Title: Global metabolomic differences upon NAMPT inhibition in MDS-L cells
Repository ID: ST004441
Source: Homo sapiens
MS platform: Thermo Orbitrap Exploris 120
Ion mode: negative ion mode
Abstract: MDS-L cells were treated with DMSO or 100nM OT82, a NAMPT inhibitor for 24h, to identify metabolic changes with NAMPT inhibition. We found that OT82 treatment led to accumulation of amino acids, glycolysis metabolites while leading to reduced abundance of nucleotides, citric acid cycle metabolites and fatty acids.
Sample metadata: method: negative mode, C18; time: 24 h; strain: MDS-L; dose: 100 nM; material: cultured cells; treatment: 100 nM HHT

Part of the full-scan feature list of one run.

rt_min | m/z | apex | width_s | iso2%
3.18 | 269.103 | 3.0e4 | 3 | -
3.18 | 129.976 | 2.9e4 | 4 | -
3.18 | 143.108 | 2.8e4 | 2 | -
3.19 | 99.926 | 3.2e5 | 5 | -
3.19 | 147.947 | 6.9e4 | 3 | -
3.19 | 96.020 | 3.3e4 | 4 | -
3.19 | 371.138 | 3.2e4 | 5 | -
3.19 | 122.024 | 2.7e4 | 2 | -
3.19 | 303.145 | 2.6e4 | 2 | -
3.19 | 313.078 | 5.3e4 | 2 | -
3.19 | 837.485 | 2.8e4 | 2 | -
3.19 | 115.950 | 3.0e4 | 12 | -
3.19 | 393.313 | 3.0e4 | 4 | -
3.19 | 145.039 | 2.6e4 | 4 | -
3.20 | 307.264 | 6.1e4 | 3 | -
3.20 | 248.973 | 4.7e4 | 8 | -
3.20 | 83.050 | 2.7e4 | 5 | -
3.20 | 243.160 | 2.6e4 | 4 | -
3.20 | 116.972 | 1.4e5 | 18 | -
3.20 | 218.852 | 8.3e4 | 11 | -
3.20 | 241.108 | 5.1e4 | 10 | -
3.20 | 738.508 | 4.1e4 | 8 | -
3.20 | 612.385 | 3.9e4 | 8 | -
3.20 | 213.113 | 3.8e4 | 4 | -
3.20 | 183.066 | 3.6e4 | 7 | -
3.20 | 731.436 | 3.6e4 | 8 | -
3.20 | 134.047 | 2.9e4 | 4 | -
3.20 | 225.113 | 2.8e4 | 2 | -
3.20 | 247.082 | 2.8e4 | 4 | -
3.21 | 166.023 | 3.7e4 | 2 | -
3.21 | 865.572 | 3.0e4 | 2 | -
3.21 | 320.190 | 3.9e4 | 5 | -
3.21 | 257.140 | 3.8e4 | 8 | -
3.21 | 538.387 | 3.7e4 | 2 | -
3.21 | 203.074 | 3.4e4 | 2 | -
3.21 | 317.161 | 3.1e4 | 18 | -
3.21 | 117.020 | 2.9e4 | 5 | -
3.21 | 257.067 | 2.8e4 | 2 | -
3.21 | 199.170 | 2.7e4 | 3 | -
3.21 | 345.155 | 2.5e4 | 4 | -
3.22 | 618.485 | 4.3e4 | 8 | -
3.22 | 677.449 | 3.4e4 | 6 | -
3.22 | 73.030 | 3.1e4 | 5 | -
3.22 | 116.895 | 2.8e4 | 2 | -
3.22 | 464.374 | 2.7e4 | 7 | -
3.23 | 354.204 | 4.1e4 | 32 | -
3.23 | 342.178 | 3.7e4 | 6 | -
3.23 | 394.299 | 2.6e4 | 2 | -
3.23 | 473.283 | 3.1e4 | 1 | -
3.23 | 454.346 | 2.9e4 | 3 | -
3.23 | 136.893 | 5.0e4 | 6 | -
3.23 | 850.490 | 3.1e4 | 4 | -
3.23 | 138.020 | 2.8e4 | 1 | -
3.24 | 116.964 | 3.3e4 | 6 | -
3.24 | 116.910 | 3.1e4 | 5 | -
3.24 | 536.406 | 3.8e4 | 9 | -
3.24 | 369.268 | 3.2e4 | 5 | -
3.25 | 156.945 | 3.2e5 | 34 | -
3.25 | 366.222 | 5.0e4 | 3 | -
3.25 | 590.338 | 4.0e4 | 4 | -
3.25 | 571.326 | 3.9e4 | 3 | -
3.25 | 525.201 | 3.3e4 | 4 | -
3.25 | 468.281 | 2.7e4 | 2 | -
3.25 | 599.544 | 8.1e4 | 4 | -
3.25 | 446.170 | 5.4e4 | 2 | -
3.25 | 351.252 | 4.7e4 | 2 | -
3.25 | 116.893 | 3.0e4 | 9 | -
3.25 | 99.045 | 2.9e4 | 9 | -
3.25 | 285.134 | 2.9e4 | 4 | -
3.25 | 253.217 | 2.9e4 | 7 | -
3.25 | 242.176 | 2.7e4 | 5 | -
3.25 | 211.098 | 2.6e4 | 3 | -
3.26 | 561.438 | 3.5e4 | 4 | -
3.26 | 138.890 | 3.5e4 | 5 | -
3.26 | 121.016 | 3.4e4 | 4 | -
3.26 | 315.145 | 3.0e4 | 11 | -
3.26 | 307.095 | 2.7e4 | 5 | -
3.27 | 217.108 | 4.1e4 | 8 | -
3.27 | 84.009 | 2.9e4 | 4 | -
3.27 | 470.261 | 3.8e4 | 12 | -
3.27 | 222.121 | 3.0e4 | 2 | -
3.28 | 212.911 | 3.2e4 | 2 | -
3.28 | 257.067 | 2.6e4 | 3 | -
3.28 | 145.027 | 4.2e4 | 6 | -
3.28 | 241.996 | 3.7e4 | 6 | -
3.28 | 345.028 | 3.5e4 | 5 | -
3.28 | 705.571 | 3.0e4 | 9 | -
3.28 | 116.910 | 4.0e4 | 12 | -
3.28 | 116.907 | 3.5e4 | 16 | -
3.28 | 145.039 | 3.3e4 | 4 | -
3.29 | 393.278 | 1.9e5 | 3 | 52
3.29 | 119.933 | 7.1e4 | 6 | -
3.29 | 163.040 | 3.9e4 | 2 | -
3.29 | 172.958 | 2.8e4 | 5 | -
3.29 | 450.297 | 2.7e4 | 1 | -
3.29 | 113.024 | 2.7e4 | 6 | -
3.29 | 403.306 | 6.7e4 | 2 | -
3.29 | 678.552 | 6.1e4 | 5 | -
3.29 | 147.019 | 4.0e4 | 8 | -
3.29 | 513.355 | 3.7e4 | 13 | -
